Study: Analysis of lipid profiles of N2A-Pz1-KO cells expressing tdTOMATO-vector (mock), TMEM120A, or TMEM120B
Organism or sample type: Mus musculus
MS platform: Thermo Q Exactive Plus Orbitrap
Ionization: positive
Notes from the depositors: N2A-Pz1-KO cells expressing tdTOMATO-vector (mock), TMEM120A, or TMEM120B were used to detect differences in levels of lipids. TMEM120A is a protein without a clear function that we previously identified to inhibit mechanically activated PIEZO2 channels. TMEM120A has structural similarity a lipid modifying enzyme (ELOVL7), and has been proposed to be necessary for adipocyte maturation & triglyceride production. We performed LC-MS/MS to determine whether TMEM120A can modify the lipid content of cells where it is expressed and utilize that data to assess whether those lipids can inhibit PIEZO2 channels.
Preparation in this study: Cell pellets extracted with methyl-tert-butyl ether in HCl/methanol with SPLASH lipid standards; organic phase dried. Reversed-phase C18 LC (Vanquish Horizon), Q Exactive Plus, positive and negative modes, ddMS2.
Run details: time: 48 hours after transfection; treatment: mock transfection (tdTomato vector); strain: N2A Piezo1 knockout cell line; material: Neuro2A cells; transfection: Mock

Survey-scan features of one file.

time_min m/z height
14.88 1013.6195 3.8e5
14.88 710.6648 3.2e5
14.88 367.3201 2.4e5
14.88 551.5868 2.2e5
14.88 763.6399 2.0e5
14.88 629.5903 1.7e5
14.88 1019.6064 1.1e5
14.88 651.6369 9.5e4
14.89 897.7125 5.5e5
14.89 691.6055 4.1e5
14.89 618.6172 1.6e5
14.89 776.6893 1.6e5
14.89 720.6851 1.1e5
14.89 791.5613 8.0e4
14.90 897.6310 3.0e5
14.90 920.7091 2.7e5
14.90 1014.6513 1.6e5
14.90 1042.6827 1.6e5
14.90 736.6803 1.3e5
14.90 810.6334 1.1e5
14.90 778.7998 1.1e5
14.90 1012.7434 9.8e4
14.90 796.5839 9.2e4
14.91 1017.8274 2.4e5
14.91 672.5609 1.9e5
14.91 680.4331 1.6e5
14.91 1084.7292 1.5e5
14.91 1042.8397 1.5e5
14.91 654.5657 1.4e5
14.91 726.6596 1.2e5
14.91 624.6288 1.1e5
14.91 602.5216 9.3e4
14.91 766.5360 8.9e4
14.91 648.5918 5.7e5
14.91 672.5915 4.3e5
14.91 640.5513 3.5e5
14.91 762.6370 3.4e5
14.91 623.6804 2.4e5
14.91 1097.6182 2.0e5
14.91 1098.7453 1.0e5
14.91 609.6282 9.4e4
14.91 813.6185 8.6e4
14.92 628.5868 4.0e5
14.92 637.6318 3.6e5
14.92 637.6962 3.1e5
14.92 878.6629 1.6e5
14.92 551.5391 1.0e5
14.93 654.6022 5.3e5
14.93 631.5643 4.6e5
14.93 750.6402 1.8e5
14.93 649.5759 1.5e5
14.93 1147.1485 8.3e4
14.94 679.4296 3.7e5
14.94 884.7089 3.2e5
14.94 534.5603 2.4e5
14.94 569.5497 2.3e5
14.94 921.7129 1.9e5
14.94 564.9882 1.5e5
14.94 1188.1552 1.1e5
14.94 682.6696 1.1e5
14.94 860.6754 1.0e5
14.94 1130.3129 9.1e4
14.95 671.5574 4.1e5
14.95 849.7034 2.2e5
14.95 855.6660 1.5e5
14.95 560.5031 1.3e5
14.95 932.7661 1.3e5
14.95 1120.1291 1.2e5
14.95 762.5893 1.2e5
14.95 438.3782 8.2e4
14.96 610.6599 4.2e5
14.96 575.5026 3.9e5
14.96 662.6434 1.4e5
14.96 807.6924 1.4e5
14.96 766.5798 8.3e4
14.97 587.5846 4.4e5
14.97 1130.1973 4.1e5
14.97 770.6493 1.7e5
14.97 800.6873 1.6e5
14.97 1146.1447 1.1e5
14.98 655.6056 2.3e5
14.98 814.6671 2.1e5
14.98 623.6552 1.9e5
14.98 589.5546 1.7e5
14.98 1129.3149 8.9e4
14.98 895.6957 4.5e5
14.98 737.7482 3.9e5
14.98 634.6390 1.4e5
14.98 906.7507 1.3e5
14.98 316.3205 1.2e5
14.99 843.7301 2.4e5
14.99 854.6610 2.3e5
14.99 601.5183 1.9e5
14.99 560.5760 1.6e5
14.99 595.5652 1.3e5
15.00 692.6179 6.1e5
15.00 703.6629 2.4e5
15.00 673.6287 1.6e5
15.00 850.7048 1.0e5
15.01 894.6924 6.9e5
15.01 738.7519 2.3e5
15.01 680.6176 2.2e5
15.01 576.5063 1.5e5
15.01 1178.1706 1.1e5
15.02 586.5760 3.0e5
15.03 613.5757 3.5e5
15.03 608.5687 3.4e5
15.03 672.6255 2.9e5
15.03 844.7321 1.4e5
15.03 353.1741 9.6e4
15.04 702.6597 5.2e5
15.04 658.6346 4.4e5
15.04 712.6804 1.7e5
15.04 634.6503 1.7e5
15.04 729.6785 1.3e5
15.04 681.6210 1.2e5
15.04 602.5222 7.5e4
15.04 633.6363 5.9e5
15.04 635.5576 3.7e5
15.04 612.5914 2.5e5
15.04 844.7134 1.5e5
15.04 695.7010 1.2e5
15.04 772.6653 1.2e5
15.04 648.5614 1.1e5
15.04 542.5137 1.1e5
15.04 715.6994 8.6e4
15.05 751.7639 4.2e5
15.05 632.6095 3.4e5
15.05 700.6802 2.7e5
15.05 650.6076 2.3e5
15.05 726.6959 2.0e5
15.05 591.9465 1.9e5
15.05 1044.8552 1.6e5
15.05 1148.1604 1.2e5
15.05 673.6157 1.0e5
15.06 648.6070 6.4e5
15.06 676.6589 3.0e5
15.06 540.4770 2.7e5
15.06 786.6810 2.6e5
15.06 728.6755 2.3e5
15.06 819.7018 1.1e5
15.06 698.6653 8.3e4
15.07 674.6072 3.0e5
15.07 661.5730 1.8e5
15.07 714.6962 1.6e5
15.07 707.6150 1.2e5
15.07 738.6962 9.2e4
15.07 1071.5825 8.1e4
15.07 703.5739 7.8e4
15.08 647.5577 2.8e5
15.08 632.5605 2.3e5
15.08 880.6771 1.4e5
15.08 638.6067 9.6e4
15.08 589.9470 8.8e4
15.08 1045.8586 8.8e4
15.08 845.7166 8.5e4
15.09 664.6017 1.4e5
15.09 541.4803 1.3e5
15.10 860.7090 2.5e5
15.10 670.6697 2.2e5
15.10 625.5761 1.6e5
15.10 804.7212 1.4e5
15.10 651.5918 1.4e5
15.10 651.6113 1.0e5
15.10 630.6286 9.3e4
15.10 698.6285 8.6e4
15.10 684.6124 7.7e4
15.11 658.6233 1.0e5
15.11 676.6234 9.4e4
15.11 558.5087 8.5e4
15.11 649.6104 3.5e5
15.11 790.6679 1.2e5
15.11 633.5640 9.8e4
15.11 704.6901 7.8e4
15.12 591.5703 6.7e5
15.12 673.5730 2.7e5
15.12 684.6856 1.1e5
15.12 688.6226 9.8e4
15.13 656.5814 5.3e5
15.13 651.6270 1.3e5
15.13 967.8186 1.2e5
15.13 683.6008 8.4e4
15.14 696.6852 2.1e5
15.14 664.6592 1.9e5
15.14 644.6193 1.8e5
15.14 568.5292 1.2e5
15.14 718.6334 8.4e4
15.15 925.7439 2.6e5
15.15 650.6225 1.9e5
15.15 562.5188 1.6e5
15.15 621.5793 1.5e5
15.15 372.3183 1.1e5
15.15 817.6862 1.1e5
15.15 740.6755 8.1e4
15.16 339.3446 3.4e5
15.16 620.5758 2.2e5
15.16 683.6369 1.8e5
15.16 682.5970 1.6e5
15.16 799.6840 1.5e5
15.16 740.7118 1.5e5
